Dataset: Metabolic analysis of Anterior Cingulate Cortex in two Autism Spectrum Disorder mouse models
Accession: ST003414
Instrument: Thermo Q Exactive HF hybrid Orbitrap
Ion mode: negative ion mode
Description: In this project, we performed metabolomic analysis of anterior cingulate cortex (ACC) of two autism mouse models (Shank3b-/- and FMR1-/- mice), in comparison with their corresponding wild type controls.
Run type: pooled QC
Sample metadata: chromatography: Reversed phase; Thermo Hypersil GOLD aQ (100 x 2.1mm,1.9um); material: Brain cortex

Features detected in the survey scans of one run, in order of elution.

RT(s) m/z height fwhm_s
537 1245.1149 1.5e5 4
537 707.7792 1.4e5 4
537 116.9336 1.2e5 7
537 992.2964 1.2e5 4
537 137.7651 1.2e5 5
537 264.9097 1.1e5 161
538 1239.1180 1.1e6 5
538 991.4939 4.3e5 5
538 1253.8490 4.1e5 4
538 991.8950 3.5e5 5
538 1253.5981 2.9e5 5
538 991.0937 2.0e5 4
538 825.9100 1.7e5 3
538 708.3520 1.3e5 3
538 137.7373 1.3e5 5
538 826.4116 1.3e5 4
538 1245.3652 1.2e5 4
538 826.0775 2.4e5 4
538 708.0654 1.9e5 5
538 991.2935 4.4e5 4
538 1241.1223 2.5e5 4
538 707.9224 2.3e5 5
538 236.0427 1.3e5 7
539 991.6945 5.1e5 4
539 992.0953 2.5e5 4
539 1253.3492 1.7e5 4
539 235.9089 1.7e5 3
539 236.0393 1.7e5 5
539 325.0236 3.0e5 4
540 115.8979 2.4e5 7
540 116.9054 2.0e5 7
540 326.0211 4.1e5 4
540 231.0645 1.4e5 4
541 115.8994 2.6e5 5
541 273.1284 2.2e5 4
541 116.9069 1.9e5 7
541 1244.8616 1.2e5 7
541 235.9630 1.1e5 11
542 149.0646 1.3e5 1
543 115.9232 1.9e5 12
543 1153.8351 1.3e5 3
543 1186.3525 3.8e5 5
543 236.0388 1.6e5 10
543 1154.0865 1.1e5 5
543 1185.8512 7.3e5 5
543 1185.0997 2.5e5 5
543 235.9119 1.2e5 1
543 1185.6007 7.7e5 5
543 115.9431 2.3e5 11
544 1153.2498 1.3e5 7
544 116.9329 1.2e5 13
544 1185.3499 7.3e5 5
545 583.2822 1.2e5 4
545 235.0400 1.5e5 14
547 1076.8848 1.2e5 8
547 138.0201 7.0e5 5
550 888.4002 1.6e5 5
550 462.1931 1.5e5 7
551 214.1455 5.1e5 4
552 888.7324 1.4e5 4
552 1334.6104 1.2e5 3
552 1334.8611 1.1e5 6
552 115.9443 2.3e5 2
552 116.9525 1.7e5 4
553 1335.1115 1.3e5 4
554 255.2277 1.8e5 5
554 115.8981 2.4e5 12
554 859.7232 1.2e5 5
556 235.0424 1.4e5 2
556 115.9163 1.1e5 4
556 115.8985 2.3e5 4
556 116.9057 1.6e5 4
558 235.9093 1.6e5 7
558 116.9318 1.9e5 2
558 236.0363 1.1e5 3
559 160.9392 2.2e5 5
559 185.1188 3.0e5 6
559 115.8996 1.8e5 4
559 236.0413 1.5e5 1
560 977.9994 1.7e5 5
560 651.6639 1.1e5 4
561 986.8260 2.7e5 4
562 144.0460 3.9e5 6
562 235.9056 1.3e5 6
562 115.9163 1.2e5 11
562 363.1063 1.1e5 4
563 115.9436 2.3e5 4
563 236.0384 1.6e5 4
563 116.9512 1.6e5 2
563 1182.3479 1.2e5 5
563 1182.8493 3.5e5 5
564 1183.3510 1.9e5 5
564 235.0398 1.6e5 10
564 115.8981 2.3e5 3
564 235.9098 1.5e5 5
564 1182.5989 2.3e5 5
565 511.3515 1.5e5 4
566 115.8991 2.2e5 3
566 116.9068 1.6e5 4
566 115.9164 1.1e5 5
566 255.2275 1.7e5 11
568 1232.6278 3.1e5 5
568 115.9444 2.3e5 5
568 115.9234 1.9e5 4
568 235.0403 1.5e5 6
568 116.9311 1.2e5 5
569 1232.8785 5.0e5 5
569 1233.3800 3.1e5 5
569 159.1031 1.9e5 5
569 1232.3775 1.6e5 5
569 115.9430 2.4e5 4
569 116.9523 1.6e5 6
569 236.0405 1.5e5 5
570 321.0447 1.5e5 4
570 283.2577 1.5e5 3
571 115.8979 2.2e5 3
571 116.9054 1.5e5 3
571 235.9071 1.4e5 3
571 116.9517 1.7e5 1
572 236.0424 1.4e5 12
573 115.9163 1.2e5 5
573 255.2277 1.7e5 2
575 235.9095 1.4e5 9
575 115.8986 2.5e5 6
578 116.9070 1.6e5 7
578 115.9165 1.2e5 8
579 1133.8016 2.2e5 5
579 1133.5505 1.1e5 5
579 226.0073 1.4e5 4
579 225.0083 1.0e6 4
579 907.0398 1.4e5 4
580 115.8992 2.5e5 7
580 790.7375 1.2e5 2
581 115.9162 1.4e5 7
582 763.3666 1.5e5 6
582 460.1773 1.8e5 5
583 790.5569 1.4e5 2
583 820.0975 1.3e5 3
583 922.6110 2.2e5 6
583 962.5927 2.1e5 1
583 851.5229 2.7e5 2
583 851.5630 2.6e5 6
583 885.6643 2.1e5 2
583 819.8391 1.8e5 2
583 235.9060 1.2e5 9
584 116.9057 1.9e5 19
584 922.6930 1.7e5 7
584 922.6530 1.7e5 3
584 922.4848 1.3e5 4
584 790.6286 1.2e5 2
584 820.0239 2.3e5 2
584 922.7765 1.9e5 1
584 851.6014 1.5e5 7
584 885.7867 1.5e5 3
584 821.9806 1.3e5 2
584 432.1821 6.1e5 4
584 885.7054 2.6e5 4
584 851.4073 2.3e5 8
584 763.1934 2.0e5 3
584 922.3541 1.8e5 2
584 922.3992 1.6e5 3
585 922.5270 3.4e5 3
585 851.4479 2.4e5 3
585 819.8001 2.1e5 5
585 1006.6228 1.6e5 3
585 763.4354 1.4e5 2
585 962.6341 1.4e5 6
585 962.6802 1.6e5 8
585 819.3563 1.3e5 5
585 851.7172 1.2e5 6
585 819.8749 2.8e5 4
585 885.5045 2.7e5 4
585 885.5841 2.6e5 4
585 962.7655 2.1e5 4
585 790.7006 2.0e5 3
585 1054.4111 1.8e5 2
585 820.0615 1.6e5 3
585 820.1325 1.3e5 4
585 820.1733 1.2e5 3
585 1341.5258 1.2e5 3
585 962.4619 1.2e5 2
586 790.5204 2.1e5 3
586 819.9488 2.1e5 3
586 819.9120 2.4e5 2
586 235.0400 2.1e5 14
586 885.6268 2.0e5 3
586 819.7645 1.9e5 4
586 851.6402 1.5e5 8
586 763.2617 1.3e5 1
586 962.7250 1.2e5 3
586 922.5700 2.2e5 5
586 819.8381 1.6e5 2
586 763.4011 1.6e5 6
586 851.3702 1.6e5 6
586 1051.5320 1.1e5 4
587 160.9392 2.4e5 3
587 790.6652 1.8e5 5
587 885.6653 1.7e5 2
587 819.9858 2.6e5 2
587 851.4855 2.0e5 7
